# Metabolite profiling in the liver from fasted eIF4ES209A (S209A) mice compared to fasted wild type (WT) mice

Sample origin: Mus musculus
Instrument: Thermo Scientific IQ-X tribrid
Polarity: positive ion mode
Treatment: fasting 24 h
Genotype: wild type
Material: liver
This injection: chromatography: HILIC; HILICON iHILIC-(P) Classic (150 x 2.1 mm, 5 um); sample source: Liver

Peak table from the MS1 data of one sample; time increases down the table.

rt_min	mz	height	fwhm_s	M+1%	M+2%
4.16	212.083	9.4e4	45	-	-
4.16	205.064	6.9e4	8	-	-
4.16	201.087	5.2e4	9	-	-
4.16	149.082	4.3e4	26	-	-
4.16	229.119	4.0e4	11	-	-
4.16	202.108	3.8e4	14	-	-
4.19	98.071	3.2e5	6	-	-
4.19	269.197	2.7e5	9	-	-
4.19	185.627	2.5e5	110	21	-
4.19	305.171	2.1e5	11	-	-
4.19	255.074	2.0e5	11	-	-
4.19	350.122	1.7e5	9	-	-
4.19	139.050	1.3e5	11	-	-
4.19	310.130	1.2e5	9	-	-
4.19	176.092	1.0e5	11	-	-
4.19	152.071	1.0e5	11	-	-
4.19	212.107	1.0e5	21	-	-
4.19	212.086	9.1e4	17	-	-
4.19	228.063	7.4e4	11	-	-
4.19	258.145	7.3e4	9	-	-
4.19	232.064	6.8e4	8	-	-
4.19	208.097	4.9e4	11	-	-
4.19	212.105	4.9e4	15	-	-
4.19	482.037	4.3e4	9	-	-
4.21	346.223	5.7e5	11	13	-
4.21	197.176	4.4e5	8	14	-
4.21	522.355	4.3e5	9	30	-
4.21	334.114	3.6e5	8	-	-
4.21	352.124	3.6e5	8	11	-
4.21	250.129	3.5e5	8	-	-
4.21	130.061	3.2e5	9	-	-
4.21	112.087	3.2e5	12	-	-
4.21	298.097	3.1e5	11	-	-
4.21	348.239	3.0e5	8	16	-
4.21	415.171	2.8e5	8	11	-
4.21	568.340	2.8e5	6	39	-
4.21	544.340	2.7e5	6	36	-
4.21	370.247	2.5e5	24	-	-
4.21	316.103	2.3e5	6	-	-
4.21	232.129	2.3e5	9	-	-
4.21	232.118	2.3e5	9	-	-
4.21	312.194	2.1e5	27	12	-
4.21	353.220	2.1e5	12	-	-
4.21	274.165	2.1e5	11	-	-
4.21	454.293	2.0e5	8	-	-
4.21	308.118	1.9e5	11	-	-
4.21	486.234	1.9e5	8	40	-
4.21	308.091	1.8e5	17	-	-
4.21	120.066	1.7e5	11	-	-
4.21	576.295	1.7e5	8	24	-
4.21	374.106	1.6e5	6	-	-
4.21	289.178	1.6e5	20	-	-
4.21	194.118	1.5e5	11	-	-
4.21	174.113	1.5e5	9	-	-
4.21	138.055	1.5e5	9	-	-
4.21	186.076	1.4e5	8	-	-
4.21	248.150	1.3e5	8	-	-
4.21	109.076	1.3e5	11	-	-
4.21	239.103	1.3e5	8	-	-
4.21	533.326	1.3e5	8	-	-
4.21	348.071	1.2e5	8	-	-
4.21	242.114	1.2e5	9	-	-
4.21	480.279	1.2e5	6	-	-
4.21	198.124	1.2e5	12	-	-
4.21	480.040	1.1e5	9	-	-
4.21	383.218	1.1e5	11	-	-
4.21	194.048	9.9e4	6	-	-
4.21	204.123	9.2e4	6	-	-
4.21	201.124	9.1e4	8	-	-
4.21	424.343	8.9e4	6	-	-
4.21	87.055	8.6e4	9	-	-
4.21	495.238	8.4e4	8	-	-
4.21	330.174	8.4e4	6	-	-
4.21	510.355	7.5e4	11	-	-
4.21	142.086	7.2e4	11	-	-
4.21	74.060	7.2e4	9	-	-
4.21	526.293	7.1e4	9	-	-
4.21	516.299	6.8e4	6	-	-
4.21	297.161	6.8e4	15	-	-
4.21	504.238	6.7e4	11	-	-
4.21	314.092	6.5e4	9	-	-
4.21	154.086	6.5e4	14	-	-
4.21	518.323	6.4e4	11	-	-
4.21	236.113	6.2e4	9	-	-
4.21	172.097	6.0e4	5	-	-
4.21	156.077	5.9e4	12	-	-
4.21	390.081	5.9e4	4	-	-
4.21	170.092	5.6e4	6	-	-
4.21	186.222	5.6e4	14	-	-
4.21	229.155	5.5e4	6	-	-
4.21	251.055	5.4e4	11	-	-
4.21	186.113	5.3e4	14	-	-
4.21	246.134	5.2e4	9	-	-
4.21	309.217	5.1e4	11	-	-
4.21	131.118	5.0e4	12	-	-
4.21	209.154	5.0e4	11	-	-
4.21	195.049	4.9e4	6	-	-
4.21	228.123	4.9e4	11	-	-
4.21	253.093	4.7e4	8	-	-
4.21	258.134	4.7e4	11	-	-
4.21	242.066	4.6e4	8	-	-
4.21	216.123	4.6e4	11	-	-
4.21	281.150	4.4e4	11	-	-
4.21	277.056	4.3e4	11	-	-
4.21	943.471	4.1e4	12	-	-
4.21	372.188	4.1e4	6	-	-
4.21	215.103	4.1e4	17	-	-
4.21	252.144	3.9e4	9	-	-
4.21	428.374	3.9e4	12	-	-
4.21	254.140	3.8e4	12	-	-
4.21	194.997	3.7e4	18	-	-
4.21	142.097	3.6e4	20	-	-
4.21	89.107	3.6e4	6	-	-
4.21	392.265	3.6e4	8	-	-
4.21	126.103	3.6e4	14	-	-
4.21	209.173	3.5e4	18	-	-
4.21	242.175	3.5e4	14	-	-
4.21	148.097	3.5e4	15	-	-
4.24	250.094	5.4e5	15	-	-
4.24	113.035	4.2e5	8	-	-
4.24	157.061	1.6e5	6	-	-
4.24	245.077	1.0e5	8	-	-
4.24	260.186	7.0e4	15	-	-
4.24	498.289	5.1e4	9	-	-
4.24	290.197	4.7e4	11	-	-
4.26	267.059	1.8e5	8	-	-
4.26	203.103	1.3e5	9	-	-
4.29	250.051	5.4e5	11	-	-
4.29	638.228	1.8e5	12	27	-
4.29	373.120	9.4e4	14	-	-
4.29	316.137	9.2e4	12	-	-
4.29	152.057	9.0e4	9	-	-
4.29	298.115	8.2e4	9	-	-
4.29	275.075	4.6e4	9	-	-
4.29	236.073	4.4e4	9	-	-
4.29	252.048	4.0e4	9	-	-
4.31	315.228	9.4e4	6	-	-
4.31	505.243	9.0e4	12	-	-
4.31	215.139	7.4e4	18	-	-
4.34	158.124	1.4e5	6	-	-
4.34	116.107	8.6e4	11	-	-
4.36	375.250	6.3e4	8	-	-
4.39	226.082	3.1e5	12	-	-
4.39	764.522	1.9e5	6	37	28
4.39	218.119	1.0e5	11	-	-
4.39	204.044	9.4e4	11	-	-
4.39	446.196	9.0e4	18	18	-
4.39	698.369	6.2e4	29	-	-
4.39	464.206	4.8e4	27	-	-
4.39	335.006	4.7e4	11	-	-
4.39	790.539	4.5e4	17	-	-
4.41	219.137	4.0e5	9	-	-
4.41	129.102	3.8e5	14	8	-
4.41	137.039	2.4e5	11	-	-
4.41	159.065	2.4e5	9	-	-
4.41	161.092	2.2e5	12	-	-
4.41	85.028	1.8e5	11	-	-
4.41	423.184	1.3e5	44	-	-
4.41	299.208	1.0e5	9	-	-
4.41	218.988	6.1e4	8	-	-
4.41	217.294	5.7e4	8	-	-
4.41	283.129	5.3e4	17	-	-
4.41	730.167	4.1e4	15	-	-
4.41	362.121	4.0e4	8	-	-
4.41	103.032	4.0e4	8	-	-
4.44	344.207	5.5e5	12	21	-
4.44	137.052	5.0e5	9	-	-
4.44	120.085	3.5e5	8	-	-
4.44	362.233	2.8e5	14	22	-
4.44	137.054	1.7e5	9	-	-
4.44	218.159	1.2e5	8	-	-
4.44	206.102	1.2e5	9	-	-
4.44	120.102	1.1e5	9	-	-
4.44	292.139	1.1e5	11	-	-
4.44	349.161	1.1e5	11	-	-
4.44	548.298	8.3e4	11	-	-
4.44	525.375	6.3e4	12	-	-
4.44	188.069	4.8e4	8	-	-
4.46	98.071	5.0e5	8	-	-
4.46	175.079	2.9e5	11	-	-
4.46	332.146	2.7e5	12	15	-
4.46	107.049	1.6e5	11	-	-
4.46	215.114	1.5e5	11	-	-
4.46	197.059	1.2e5	12	-	-
4.46	422.214	8.4e4	23	-	-
4.46	188.092	8.0e4	20	-	-
4.46	295.066	7.3e4	9	-	-
4.46	624.212	7.1e4	17	41	-
4.46	461.255	7.0e4	12	-	-
4.46	392.080	6.5e4	8	-	-
4.46	188.103	6.0e4	9	-	-
4.46	190.087	5.8e4	11	-	-
4.46	118.065	5.1e4	12	-	-
4.46	166.651	4.7e4	11	-	-
4.46	165.525	4.6e4	9	-	-
4.46	274.202	3.8e4	12	-	-
4.46	272.150	3.6e4	28	-	-
4.49	192.105	4.4e5	11	9	8
4.49	175.002	3.8e5	11	-	-
4.49	167.083	2.6e5	12	-	-
4.49	237.087	1.7e5	9	-	-
4.49	236.113	1.0e5	12	-	-
4.49	121.078	7.2e4	9	-	-
4.49	307.152	6.3e4	11	-	-
4.49	174.128	5.8e4	12	-	-
4.49	148.076	5.3e4	11	-	-
4.49	91.054	4.1e4	6	-	-
4.51	228.098	5.1e5	11	11	-
4.51	392.150	2.5e5	18	20	-
4.51	360.202	1.7e5	11	24	-
4.51	120.076	1.3e5	9	-	-
4.51	270.113	6.2e4	11	-	-
4.54	217.119	5.6e5	15	-	-
4.54	282.119	3.7e5	11	10	-
4.54	241.155	2.9e5	34	-	-
4.54	330.060	2.7e5	11	15	-
4.54	242.114	2.4e5	11	12	-
4.54	168.077	1.5e5	15	-	-
4.54	240.109	1.2e5	15	-	-
4.54	214.100	8.3e4	34	-	-
4.54	246.170	8.1e4	9	-	-
4.54	193.083	6.9e4	9	-	-
4.54	383.219	5.4e4	26	-	-
4.54	432.384	5.1e4	23	-	-
4.54	195.069	4.9e4	6	-	-
4.54	384.100	4.8e4	11	-	-
4.54	431.215	4.4e4	14	-	-
4.54	297.160	4.0e4	38	-	-
4.54	288.254	3.8e4	32	-	-
4.54	126.077	3.8e4	9	-	-
4.56	194.085	5.0e5	35	-	-
4.56	226.180	4.8e5	32	14	-
4.56	186.088	3.4e5	11	-	-
4.56	304.151	2.7e5	9	10	-
4.56	298.115	2.0e5	9	-	-
4.56	120.066	1.8e5	22	-	-
4.56	231.134	1.7e5	11	-	-
4.56	222.043	1.5e5	9	-	-
4.56	194.118	1.3e5	37	-	-
4.56	265.086	9.3e4	9	-	-
4.56	198.124	8.5e4	37	-	-
4.56	400.245	8.2e4	32	-	-
4.56	194.154	8.1e4	35	-	-
4.56	480.201	7.0e4	11	-	-
4.56	271.140	6.8e4	8	-	-
4.56	301.140	6.1e4	11	-	-
4.56	191.068	5.5e4	11	-	-
4.56	221.036	5.1e4	8	-	-
4.56	227.103	4.3e4	20	-	-
4.56	414.179	4.0e4	6	-	-
4.59	232.129	4.4e5	9	8	-
4.59	160.097	1.5e5	29	-	-
4.59	212.084	8.4e4	29	-	-
4.59	365.208	8.4e4	28	-	-
4.59	319.141	7.5e4	12	-	-
4.59	373.159	5.8e4	11	-	-
4.59	291.156	5.3e4	11	-	-
4.59	108.048	4.6e4	8	-	-
4.62	190.108	3.6e5	37	9	-
4.62	264.108	3.1e5	11	15	-
4.62	102.055	2.7e5	11	-	-
4.62	116.071	1.8e5	38	-	-
4.62	286.090	1.8e5	9	-	-
4.62	269.125	1.6e5	9	-	-
4.62	173.092	1.6e5	12	-	-
4.62	215.103	1.3e5	12	-	-
4.62	155.045	8.8e4	17	-	-
4.62	342.192	5.8e4	12	-	-
4.62	246.097	5.0e4	8	-	-
4.62	271.167	4.2e4	29	-	-
4.64	362.087	5.8e5	9	11	-
4.64	254.125	3.5e5	11	-	-
4.64	198.098	2.2e5	9	-	-
4.64	114.055	2.1e5	17	-	-
4.64	86.060	1.7e5	28	-	-
4.64	239.139	1.1e5	25	-	-
4.64	212.107	9.5e4	29	-	-
4.64	224.151	9.1e4	29	-	-
4.64	159.113	9.0e4	9	-	-
4.64	573.174	6.5e4	11	-	-
4.64	226.108	6.1e4	11	-	-
4.64	174.076	5.0e4	12	-	-
4.64	465.213	4.7e4	11	-	-
4.64	406.165	4.5e4	17	-	-
4.64	274.140	4.0e4	15	-	-
4.64	612.300	3.9e4	11	-	-
4.64	208.128	3.8e4	32	-	-
4.64	220.070	3.5e4	6	-	-
4.67	253.117	5.3e5	11	-	-
4.67	241.080	3.6e5	11	-	-
4.67	270.120	3.2e5	9	10	-
4.67	110.071	2.9e5	12	-	-
4.67	185.627	2.7e5	31	19	-
4.67	180.077	2.7e5	9	-	-
4.67	199.085	2.1e5	9	-	-
4.67	112.087	1.8e5	35	-	-
4.67	152.082	1.8e5	9	-	-
4.67	156.077	1.6e5	12	-	-
4.67	202.071	1.3e5	11	-	-
4.67	184.061	9.9e4	11	-	-
4.67	128.071	8.8e4	20	-	-
4.67	201.087	8.7e4	11	-	-
4.67	168.066	7.6e4	23	-	-
4.67	212.165	7.1e4	35	-	-
4.67	269.136	5.8e4	9	-	-
4.67	227.139	5.7e4	25	-	-
4.67	226.144	5.4e4	35	-	-
4.67	409.176	5.3e4	9	-	-
4.67	158.154	3.7e4	25	-	-
4.69	240.090	3.9e5	14	10	-
4.69	178.086	3.1e5	9	11	-
4.69	146.980	3.0e5	31	-	-
4.69	144.105	2.9e5	9	-	-
4.69	144.107	2.5e5	11	-	-
4.69	198.096	2.5e5	9	-	-
4.69	212.105	1.1e5	22	-	-
4.69	257.054	1.0e5	11	-	-
4.69	198.101	8.2e4	9	-	-
4.69	318.192	8.1e4	17	-	-
4.69	144.111	7.3e4	8	-	-
4.69	288.145	7.2e4	14	-	-
4.69	193.101	7.1e4	9	-	-
4.69	345.127	5.6e4	9	-	-
4.69	351.096	4.8e4	9	-	-
4.69	252.124	4.0e4	11	-	-
4.69	193.002	3.8e4	22	-	-
4.69	104.072	3.8e4	18	-	-
4.69	104.074	3.6e4	18	-	-
4.72	186.113	2.5e5	9	-	-
4.72	189.123	1.6e5	20	-	-
4.72	200.139	1.5e5	9	-	-
4.72	84.081	1.1e5	11	-	-
4.72	98.096	1.1e5	9	-	-
4.72	212.086	9.4e4	16	-	-
4.72	121.966	7.7e4	31	-	-
4.72	253.130	5.9e4	14	-	-
4.72	287.197	5.8e4	6	-	-
4.72	142.086	5.8e4	26	-	-
4.72	145.099	5.7e4	8	-	-
4.72	379.172	5.4e4	12	-	-
4.72	127.050	4.3e4	20	-	-
4.72	123.964	4.1e4	26	-	-
4.75	255.096	4.1e5	9	-	-
4.75	207.124	3.1e5	35	-	-
4.75	162.076	2.4e5	11	-	-
4.75	271.069	1.2e5	9	-	-
4.75	310.140	9.4e4	12	-	-
4.75	250.119	9.3e4	35	-	-
4.75	210.088	9.3e4	11	-	-
4.75	105.074	9.3e4	25	-	-
4.75	216.087	8.9e4	9	-	-
4.75	223.108	7.8e4	9	-	-
4.75	220.118	6.9e4	19	-	-
4.75	175.071	6.1e4	9	-	-
4.75	100.039	5.7e4	12	-	-
4.75	260.186	4.7e4	28	-	-
4.75	76.039	4.1e4	9	-	-
4.77	76.076	4.2e5	9	-	-
4.77	172.097	2.7e5	9	-	-
4.77	219.171	1.6e5	8	-	-
4.77	425.196	1.3e5	11	19	-
4.77	166.098	1.2e5	15	-	-
4.77	332.207	1.2e5	12	-	-
4.77	417.199	1.2e5	9	-	-
4.77	233.915	8.8e4	22	-	-
4.77	235.913	8.6e4	22	-	-
4.77	133.061	8.1e4	9	-	-
4.77	839.664	7.7e4	14	-	-
4.77	839.463	7.3e4	14	-	-
4.77	159.077	7.2e4	11	-	-
4.77	232.119	6.9e4	34	-	-
4.77	294.101	6.3e4	11	-	-
4.77	839.864	6.2e4	12	-	-
4.77	310.202	5.8e4	37	-	-
4.77	261.145	5.4e4	9	-	-
4.77	103.956	4.9e4	31	-	-
4.77	310.177	4.2e4	41	-	-
4.77	164.057	4.0e4	8	-	-
4.77	444.181	3.7e4	11	-	-
4.80	122.081	4.5e5	37	-	-
4.80	285.083	2.8e5	9	-	-
4.80	330.192	2.4e5	14	16	-
4.80	191.085	2.1e5	9	14	-
4.80	153.041	9.7e4	11	-	-
4.82	292.151	2.7e5	9	14	-
4.82	309.076	2.5e5	9	10	-
4.82	359.193	1.4e5	12	-	-
4.82	148.097	6.8e4	9	-	-
4.82	780.374	5.6e4	14	-	-
4.82	88.112	5.5e4	28	-	-
4.82	414.261	5.1e4	9	-	-
4.82	291.065	3.9e4	11	-	-
4.85	148.060	2.6e5	11	-	-
4.85	102.128	1.6e5	97	-	-
4.85	221.113	1.6e5	15	-	-
4.85	98.071	1.5e5	6	-	-
4.85	304.176	1.2e5	11	-	-
4.85	130.055	8.7e4	11	-	-
4.85	172.051	7.4e4	6	-	-
4.85	267.134	5.8e4	12	-	-
